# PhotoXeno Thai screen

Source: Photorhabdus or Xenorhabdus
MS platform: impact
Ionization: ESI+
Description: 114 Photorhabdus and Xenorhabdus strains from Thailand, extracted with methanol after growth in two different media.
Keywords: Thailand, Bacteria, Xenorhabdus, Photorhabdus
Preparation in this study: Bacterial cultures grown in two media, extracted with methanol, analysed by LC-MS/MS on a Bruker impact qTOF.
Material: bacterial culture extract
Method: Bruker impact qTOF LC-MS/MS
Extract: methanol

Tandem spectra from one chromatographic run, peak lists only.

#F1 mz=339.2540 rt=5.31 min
strong (>30%): 114.0905 142.0858 213.1596 244.2132 326.2441
medium (5-30%): 100.1110 112.0861 115.0938 141.1130 143.0892 185.1649 227.1804 255.1703 327.2471

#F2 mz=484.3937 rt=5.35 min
strong (>30%): 114.0908 142.0851 185.1642 195.1243 326.2423 341.7711 357.2972 470.3805
medium (5-30%): 100.1113 128.1060 213.1600 342.2746 463.3051 481.3134

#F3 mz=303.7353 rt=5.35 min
strong (>30%): 100.1111
medium (5-30%): 101.1141 114.0907 128.1065 142.0858 156.1016 227.1760 258.2289
weak (<5%): 120.0798 129.1088 141.1129 199.1806 241.2004 259.2313

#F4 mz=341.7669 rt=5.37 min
strong (>30%): 114.0905 142.0859 213.1597 244.2133 326.2440
medium (5-30%): 100.1111 112.0863 141.1130 143.0891 185.1648 227.1802 255.1705 340.2603 341.7706

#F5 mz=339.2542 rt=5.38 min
strong (>30%): 114.0905 142.0857 213.1597 244.2132 326.2436
medium (5-30%): 100.1110 112.0861 128.1064 141.1127 143.0888 156.1020 185.1648 196.1328 255.1702

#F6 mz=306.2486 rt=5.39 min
strong (>30%): 100.1110 128.1065 258.2289
medium (5-30%): 101.1144 114.0907 142.0856 156.1015 199.1805 241.1980
weak (<5%): 129.1094 131.1286 141.1129 227.1750 259.2318

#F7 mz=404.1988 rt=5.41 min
strong (>30%): 111.0429 122.0642 133.0857
medium (5-30%): 99.0433 100.0507 124.0800 129.1022 144.0771 155.0704 166.0907 175.0969 177.1121 188.1045 404.2018

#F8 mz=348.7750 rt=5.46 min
strong (>30%): 100.1109 114.0904 128.1063 142.0858 156.1015 213.1596 244.2131 340.2598
medium (5-30%): 141.1130 185.1648 199.1805 227.1777 326.2440 348.7787

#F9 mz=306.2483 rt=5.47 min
strong (>30%): 100.1110 128.1063 156.1014 258.2289
medium (5-30%): 101.1143 114.0911 129.1090 139.0862 141.1129 199.1804 227.1747 241.1964 259.2318 306.2518

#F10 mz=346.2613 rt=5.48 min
strong (>30%): 100.1109 114.0905 128.1064 142.0857 156.1016 244.2131 340.2595
medium (5-30%): 112.0860 141.1128 185.1647 199.1803 213.1597 227.1772 326.2437

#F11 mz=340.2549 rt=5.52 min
strong (>30%): 100.1110 114.0905 142.0856
medium (5-30%): 115.0928 128.1060 156.1016 185.1653 199.1431 244.2134
weak (<5%): 129.1019 141.1125 171.1506 213.1613 258.2281

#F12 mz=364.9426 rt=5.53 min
strong (>30%): 100.1111 114.0907 118.0680 129.1017 142.0858 185.1651 213.1593 257.1978 294.8923 340.2597 364.9466
medium (5-30%): 128.1064 156.1015 244.2133

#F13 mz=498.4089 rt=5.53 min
strong (>30%): 114.0893 128.1059 129.1026 156.1013 195.1234 376.9361 377.2697 381.9424 498.4129
medium (5-30%): 133.0862 241.1914 258.1987 382.2768 385.2926

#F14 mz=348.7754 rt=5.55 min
strong (>30%): 100.1110 114.0905 128.1064 142.0857 156.1015 213.1597 244.2131 340.2596
medium (5-30%): 141.1131 185.1647 227.1765 258.2288 326.2439 348.7787

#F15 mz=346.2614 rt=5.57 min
strong (>30%): 100.1110 114.0905 128.1063 142.0857 156.1015 213.1596
medium (5-30%): 112.0861 141.1129 185.1647 227.1764 244.2134 258.2288 326.2436 340.2596

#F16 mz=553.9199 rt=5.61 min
strong (>30%): 553.9238
medium (5-30%): 129.1018 266.0845 283.1113 364.9466 365.2813 385.2928 551.2888 552.2929
weak (<5%): 133.0855 160.0427 369.9519 378.2847 546.9163

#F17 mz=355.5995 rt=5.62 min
strong (>30%): 100.1110 128.1064 142.0858 156.1015 227.1761 244.2133 340.2596
medium (5-30%): 112.0859 114.0907 185.1650 199.1805 213.1596 241.1915 353.2734

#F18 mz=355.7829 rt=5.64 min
strong (>30%): 100.1110 114.0905 128.1064 142.0857 156.1016 244.2132
medium (5-30%): 112.0860 185.1648 199.1805 213.1598 227.1767 340.2594 354.2755 355.7866

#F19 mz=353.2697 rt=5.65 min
strong (>30%): 100.1110 114.0906 128.1063 142.0858 156.1015 244.2132
medium (5-30%): 101.1143 112.0860 185.1648 199.1804 213.1597 227.1766 241.1911 340.2595

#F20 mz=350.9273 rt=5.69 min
strong (>30%): 100.1110 128.1062 142.0858 156.1015 227.1760 340.2594
medium (5-30%): 112.0860 114.0905 185.1648 199.1804 213.1595 239.1864 241.1912 244.2130

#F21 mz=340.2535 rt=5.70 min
strong (>30%): 100.1110 297.7334
medium (5-30%): 101.1140 128.1056 142.0867 156.1023 199.1796 202.1907 216.2074 224.1641 227.1752 234.1832 241.1905 298.2352

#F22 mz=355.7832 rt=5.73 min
strong (>30%): 100.1110 114.0906 128.1063 142.0858 156.1015
medium (5-30%): 185.1649 199.1803 213.1597 227.1760 244.2131 258.2287 340.2596 354.2751 355.7867

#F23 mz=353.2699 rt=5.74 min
strong (>30%): 100.1110 114.0905 128.1063 142.0857 156.1015
medium (5-30%): 112.0860 141.1130 185.1647 199.1804 213.1597 227.1759 244.2130 258.2288 340.2595

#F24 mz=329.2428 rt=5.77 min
strong (>30%): 100.1113 118.0676 128.1064 156.1014
medium (5-30%): 95.0841 129.1036 141.1134 151.0861 241.2021 258.2290
weak (<5%): 114.0910 157.1048 283.2012 317.2497

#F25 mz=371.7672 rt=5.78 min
strong (>30%): 100.1110 118.0678 128.1064 129.1018 142.0858 156.1017
medium (5-30%): 104.0520 114.0906 143.1174 217.1369 227.1763 231.1525 244.2135 257.1974

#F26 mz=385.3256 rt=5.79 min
strong (>30%): 114.0905 129.1014 142.0857
medium (5-30%): 95.0595 100.1109 112.0861 128.1066 185.1645 196.1333 213.1597 220.1678 225.1715 255.1702 326.2443

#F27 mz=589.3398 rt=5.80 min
strong (>30%): 129.1012 133.0856 365.9524 370.2894 376.2753 376.9456
medium (5-30%): 177.1122 361.2811 364.9482 365.2812 378.2849 547.9216 556.9008 563.9080

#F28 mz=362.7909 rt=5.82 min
strong (>30%): 100.1110 128.1064 156.1015
medium (5-30%): 101.1142 114.0905 141.1131 142.0858 199.1805 227.1786 241.1911 244.2133 269.1862 354.2752 362.7944

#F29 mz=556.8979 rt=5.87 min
strong (>30%): 554.9317
medium (5-30%): 129.1016 385.2923
weak (<5%): 186.1242 257.1973 312.2896 385.7945 546.4224 553.9238 554.4254 556.9022

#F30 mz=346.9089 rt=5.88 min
strong (>30%): 100.1112
medium (5-30%): 101.1145 114.0904 128.1065 129.1023 142.0855 156.1017 213.1590 216.2068 224.1651 241.1915 304.7418 305.2437
weak (<5%): 326.2454

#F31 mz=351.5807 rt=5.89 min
strong (>30%): 100.1110 128.1062 142.0858 156.1015 340.2595
medium (5-30%): 114.0906 185.1648 199.1807 213.1598 227.1759 241.1919 258.2288 304.7407 326.2437

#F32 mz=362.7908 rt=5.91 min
strong (>30%): 100.1110 128.1064 156.1016
medium (5-30%): 112.0862 114.0907 142.0859 199.1805 227.1759 241.1928 244.2135 258.2288 340.2599 354.2753 362.7947

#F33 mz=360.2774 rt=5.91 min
strong (>30%): 100.1110 128.1064 156.1015
medium (5-30%): 101.1144 112.0861 114.0906 142.0858 199.1805 224.1646 227.1758 241.1933 258.2288 340.2599 354.2753

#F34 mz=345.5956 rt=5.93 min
strong (>30%): 100.1112 241.1912
medium (5-30%): 101.1137 114.0909 128.1069 129.1026 142.0869 156.1016 164.1453 216.2068 224.1647 227.1757 304.7403 305.2438

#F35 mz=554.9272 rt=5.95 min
strong (>30%): 554.9312
medium (5-30%): 129.1022 266.0853 283.1120 547.9235 551.2947
weak (<5%): 133.0858 160.0435 257.1976 365.9526 370.2906 385.2930 548.4255 552.2977

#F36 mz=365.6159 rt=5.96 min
strong (>30%): 100.1110 128.1064 156.1015 258.2288 340.2596 354.2752 362.7942 363.2956
medium (5-30%): 114.0906 142.0858 185.1649 199.1805 227.1755 363.7971

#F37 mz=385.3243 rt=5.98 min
strong (>30%): 100.1111 114.0903 128.1062 129.1016
medium (5-30%): 142.0860 150.1290 156.1013 185.1654 202.1910 210.1485 213.1591 227.1760 283.7178 326.2437

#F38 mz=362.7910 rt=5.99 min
strong (>30%): 100.1110 128.1064 156.1015
medium (5-30%): 114.0906 129.1038 141.1130 142.0858 199.1804 227.1756 241.1948 258.2288 340.2595 354.2752 362.7944

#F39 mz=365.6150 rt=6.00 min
strong (>30%): 100.1110 128.1064 156.1015 354.2751 362.7943 363.2957
medium (5-30%): 114.0906 142.0858 199.1806 227.1754 258.2289 340.2597 359.9483 363.7975

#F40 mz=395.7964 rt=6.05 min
strong (>30%): 114.0906 142.0858 326.2440 340.2596
medium (5-30%): 100.1108 112.0860 156.1018 185.1648 213.1599 220.1673 227.1755 239.1868 255.1699 276.7099

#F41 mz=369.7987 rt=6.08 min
strong (>30%): 100.1109 128.1063 156.1014
medium (5-30%): 101.1142 199.1803 241.1920 258.2286 354.2749 368.2906 369.8020
weak (<5%): 112.0860 213.1960 224.1644 227.1757

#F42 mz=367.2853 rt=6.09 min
strong (>30%): 100.1110 128.1063 156.1015
medium (5-30%): 101.1143 199.1805 227.1758 241.1925 258.2288 354.2752
weak (<5%): 112.0861 129.1094 141.1130 224.1645 283.2019

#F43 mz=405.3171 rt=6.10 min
strong (>30%): 100.1110 114.0905 128.1063 142.0857 156.1014 185.1649 213.1597 326.2438 340.2594
medium (5-30%): 112.0860 227.1755 244.2133 354.2752 405.3209

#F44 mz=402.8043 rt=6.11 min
strong (>30%): 100.1110 114.0905 128.1064 142.0857 156.1015 185.1649 213.1598 326.2438 340.2594
medium (5-30%): 112.0861 227.1756 244.2131 269.1857 290.7254

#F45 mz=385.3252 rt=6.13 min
strong (>30%): 100.1112 128.1065 129.1016 220.0880
medium (5-30%): 95.0844 102.0656 109.0997 114.0900 136.9735 156.1018 192.0924 257.1965 258.2273 299.1110

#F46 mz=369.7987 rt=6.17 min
strong (>30%): 100.1109 128.1063 156.1014
medium (5-30%): 101.1142 199.1804 227.1754 241.1935 258.2287 354.2752 369.8022
weak (<5%): 141.1130 157.1049 283.2017 368.2911

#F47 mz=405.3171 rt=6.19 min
strong (>30%): 100.1110 114.0906 128.1064 142.0857 156.1015 185.1648 213.1596 326.2435 340.2596
medium (5-30%): 227.1758 244.2130 354.2747 357.2969 405.3202

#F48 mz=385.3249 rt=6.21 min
strong (>30%): 100.1111 118.0677 128.1064 129.1021 156.1016
medium (5-30%): 101.1118 114.0907 136.9747 231.1519 258.2279 299.1102 385.3289
weak (<5%): 95.0846 105.0319

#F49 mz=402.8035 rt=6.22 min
strong (>30%): 114.0905 142.0857 326.2438 340.2596
medium (5-30%): 100.1110 128.1063 156.1015 185.1646 199.1804 213.1596 227.1757 244.2135 255.1702 357.2976

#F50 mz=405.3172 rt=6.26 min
strong (>30%): 100.1110 114.0905 142.0857 213.1595 326.2437 340.2593
medium (5-30%): 112.0859 128.1065 156.1016 185.1648 227.1756 269.1859 354.2749 405.3201

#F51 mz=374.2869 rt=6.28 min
strong (>30%): 100.1110 374.2901
medium (5-30%): 101.1141 128.1064 129.1024 156.1015 213.1960 241.1916 258.2287 368.2892 370.3028
weak (<5%): 157.1051 369.7721 370.8053

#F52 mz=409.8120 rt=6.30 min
strong (>30%): 100.1110 142.0858 156.1015 340.2595
medium (5-30%): 114.0906 128.1063 185.1648 213.1596 227.1758 244.2131 269.1861 341.2629 354.2749 371.3128

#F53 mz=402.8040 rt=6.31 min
strong (>30%): 114.0905 142.0858 213.1595 227.1754 326.2440
medium (5-30%): 100.1111 112.0863 128.1063 156.1015 185.1649 283.7181 340.2591 347.2674 371.3121

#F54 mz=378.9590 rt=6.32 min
strong (>30%): 100.1110 376.8098
medium (5-30%): 101.1143 128.1063 156.1015 213.1960 241.1914 258.2288 368.2907 377.3112
weak (<5%): 256.7179 369.2940

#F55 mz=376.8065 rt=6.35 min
strong (>30%): 100.1109
medium (5-30%): 101.1143 128.1063 156.1014 213.1960 241.1918 258.2287 368.2909 376.8098
weak (<5%): 369.2939

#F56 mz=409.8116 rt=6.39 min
strong (>30%): 100.1110 114.0905 128.1064 142.0858 156.1016 326.2438 340.2593 354.2752
medium (5-30%): 112.0860 185.1646 199.1805 213.1596 227.1754 290.7253

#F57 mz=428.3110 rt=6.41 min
strong (>30%): 100.1111 118.0678 128.1064 142.0860 156.1016
medium (5-30%): 114.0907 213.1599 217.1367 245.1319 340.2592 358.2165 371.3126 372.2316 428.3150

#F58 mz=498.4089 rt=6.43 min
strong (>30%): 100.1110 102.0662 124.0802 129.1016 133.0854 144.0760 156.1015
medium (5-30%): 128.1065 142.0854 146.0940 166.0897 177.1126 188.1027 496.6042

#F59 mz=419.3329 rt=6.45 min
strong (>30%): 100.1110 128.1063 156.1016
medium (5-30%): 101.1142 142.0858 185.1648 213.1599 227.1756 244.2134 269.1860 340.2595 354.2753 371.3127 419.3363

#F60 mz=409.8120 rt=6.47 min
strong (>30%): 100.1110 114.0905 128.1065 142.0858 156.1016 185.1650 213.1596 227.1756 326.2439 340.2595
medium (5-30%): 199.1803 269.1858 306.2521 354.2752

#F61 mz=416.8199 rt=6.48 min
strong (>30%): 100.1110 128.1063 156.1015 340.2594
medium (5-30%): 101.1142 114.0906 142.0858 185.1648 199.1805 213.1598 227.1758 269.1862 354.2751 371.3130

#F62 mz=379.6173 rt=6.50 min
strong (>30%): 100.1111 156.1017 376.8097
medium (5-30%): 101.1140 114.0907 128.1065 142.0857 213.1962 241.1914 258.2286 290.8970 368.2907 377.3113
weak (<5%): 129.1021

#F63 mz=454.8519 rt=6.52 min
strong (>30%): 100.1112 114.0905 142.0859 156.1017 213.1599 326.2440 340.2597 419.3377
medium (5-30%): 128.1062 129.1013 185.1648 227.1756 327.2459 354.2762

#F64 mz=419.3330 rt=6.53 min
strong (>30%): 100.1110 156.1015
medium (5-30%): 101.1143 114.0905 128.1064 142.0858 199.1805 227.1757 241.1911 269.1860 340.2596 354.2751 371.3130 419.3365

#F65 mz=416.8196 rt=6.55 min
strong (>30%): 100.1110 156.1015
medium (5-30%): 101.1143 114.0905 128.1063 142.0858 185.1649 199.1805 213.1597 227.1757 241.1916 269.1861 340.2594 354.2750

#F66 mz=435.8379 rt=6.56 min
strong (>30%): 100.1110 435.8413
medium (5-30%): 118.0677 128.1065 129.1018 156.1014 217.1371 257.1972 312.2895 372.2317 426.8363 427.3370
weak (<5%): 147.1120 275.2080

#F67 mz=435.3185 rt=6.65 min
strong (>30%): 100.1112 118.0678 128.1063 142.0858 156.1014 435.3221
medium (5-30%): 114.0906 129.1028 185.1650 199.1800 231.1530 358.2159 372.2323 386.2470

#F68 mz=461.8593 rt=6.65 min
strong (>30%): 100.1112 114.0905 142.0858 213.1597 326.2435 340.2594
medium (5-30%): 156.1015 185.1648 227.1756 255.1700 283.7176 327.2471 354.2752 403.8099

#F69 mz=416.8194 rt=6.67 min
strong (>30%): 100.1109 114.0905 128.1062 142.0857 156.1015 199.1804 227.1753 340.2594 354.2753
medium (5-30%): 185.1649 213.1599 258.2288 326.2440 385.3286

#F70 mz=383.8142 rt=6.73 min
strong (>30%): 100.1110 128.1063 156.1015
medium (5-30%): 101.1140 129.1043 157.1049 258.2285 283.2019 320.2672
weak (<5%): 255.2072 320.7697 379.9673 382.3053 383.8172

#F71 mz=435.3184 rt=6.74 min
strong (>30%): 100.1112 114.0904 118.0677 128.1063 142.0857 156.1016 217.1367 372.2314 435.3225
medium (5-30%): 231.1527 245.1319 259.1477 358.2158 386.2473

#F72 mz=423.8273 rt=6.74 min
strong (>30%): 100.1110 128.1063 156.1015 354.2752
medium (5-30%): 101.1143 142.0858 199.1805 227.1755 241.1915 283.2019 340.2596 355.2783 368.2910 371.3127

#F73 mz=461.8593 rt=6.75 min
strong (>30%): 100.1111 114.0906 142.0856 156.1018 213.1599 227.1754 326.2440 340.2595 354.2751
medium (5-30%): 128.1061 133.0855 185.1649 341.2630 426.3443

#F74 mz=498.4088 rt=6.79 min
strong (>30%): 100.1116 128.1071 129.1010 133.0852 143.0815 161.0923 185.1656 213.1590 232.1291 363.1693
medium (5-30%): 102.0660 124.0798 156.1013 298.1768

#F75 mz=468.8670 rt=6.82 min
strong (>30%): 100.1110 142.0858 156.1014 213.1597 326.2438 340.2593 354.2751
medium (5-30%): 114.0905 128.1063 185.1648 227.1754 269.1860 341.2628 410.8174

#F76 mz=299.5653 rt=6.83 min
strong (>30%): 129.1015 257.1976
medium (5-30%): 95.0845 101.1062 109.1003 130.0861 130.1047 147.1129 266.2023 274.8783 275.2084 276.2100 280.8814 293.8995

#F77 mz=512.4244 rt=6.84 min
strong (>30%): 100.1111 102.0664 120.0805 124.0802 133.0851 144.0760 177.1123
medium (5-30%): 128.1072 129.1014 166.0900 185.1646 188.1044 213.1597 297.1274

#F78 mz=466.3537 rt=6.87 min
strong (>30%): 100.1110 114.0905 142.0859 156.1015 213.1597 326.2440 340.2593 354.2752
medium (5-30%): 128.1062 185.1647 227.1756 341.2625 347.2677 410.8170

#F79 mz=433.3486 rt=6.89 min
strong (>30%): 100.1110
medium (5-30%): 101.1142 128.1063 156.1015 227.1754 241.1913 354.2751 368.2906 433.3517
weak (<5%): 199.1804 213.1960 224.1645 283.2017 311.7488

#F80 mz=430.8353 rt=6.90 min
strong (>30%): 100.1110 156.1015
medium (5-30%): 101.1142 128.1063 199.1805 227.1753 283.2017 354.2750 368.2908
weak (<5%): 112.0860 224.1645 241.1913 311.7490 375.2990

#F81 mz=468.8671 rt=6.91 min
strong (>30%): 100.1110 114.0906 142.0857 156.1016 213.1596 227.1758 326.2441 340.2596 354.2751
medium (5-30%): 128.1066 185.1648 199.1806 269.1860 341.2628

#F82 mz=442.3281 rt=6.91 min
strong (>30%): 100.1111 118.0675 128.1065 142.0857 156.1017 442.3338
medium (5-30%): 114.0905 129.1021 199.1801 231.1524 259.1484 372.2321 385.3282 386.2466

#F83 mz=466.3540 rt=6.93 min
strong (>30%): 100.1110 114.0906 142.0856 156.1017 213.1596 326.2442 340.2595 341.2625
medium (5-30%): 128.1062 185.1646 199.1811 227.1752 269.1862 354.2753

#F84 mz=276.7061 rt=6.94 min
strong (>30%): 129.1012 220.0884
medium (5-30%): 95.0845 192.0930 203.0866 204.0928 205.1014 235.1123 257.1978
weak (<5%): 101.1060 109.0997 151.0850 191.0846 240.1697

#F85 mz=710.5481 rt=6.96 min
strong (>30%): 100.1109 133.0852 368.2912 495.3890
medium (5-30%): 102.0667 124.0799 146.0942 155.0984 177.1122 213.1953 224.1647 241.1910 369.2939 496.3933

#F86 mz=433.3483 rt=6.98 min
strong (>30%): 100.1109 128.1063 156.1015 354.2751
medium (5-30%): 199.1803 227.1754 241.1917 258.2288 283.2017 320.2681 355.2784 368.2907 385.3287 433.3517

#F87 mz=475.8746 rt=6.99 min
strong (>30%): 100.1110 156.1015 340.2595 354.2753
medium (5-30%): 114.0904 128.1065 142.0858 199.1806 213.1599 227.1758 326.2437 341.2626 368.2908 417.8250

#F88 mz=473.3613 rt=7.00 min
strong (>30%): 100.1110 142.0858 156.1014 340.2595 354.2751
medium (5-30%): 114.0904 128.1063 199.1807 213.1594 227.1757 326.2439 341.2628 368.2910 417.8253

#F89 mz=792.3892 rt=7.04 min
strong (>30%): 159.0918 413.1818 431.1922 512.2498
medium (5-30%): 130.0644 144.0658 270.1235 296.1243 312.1345 330.1449 340.2593 414.1850 513.2532 530.2605

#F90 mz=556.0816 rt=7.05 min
strong (>30%): 102.0664 124.0796 133.0850 146.0935 177.1115 435.8226
medium (5-30%): 155.0991 166.0903 168.1064 199.1251 201.1237 221.1375 436.3230 438.3040

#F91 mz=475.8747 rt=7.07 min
strong (>30%): 100.1110 142.0858 156.1014 326.2440 340.2595 354.2752
medium (5-30%): 114.0905 128.1063 185.1648 199.1806 213.1597 227.1753 341.2626 475.8779
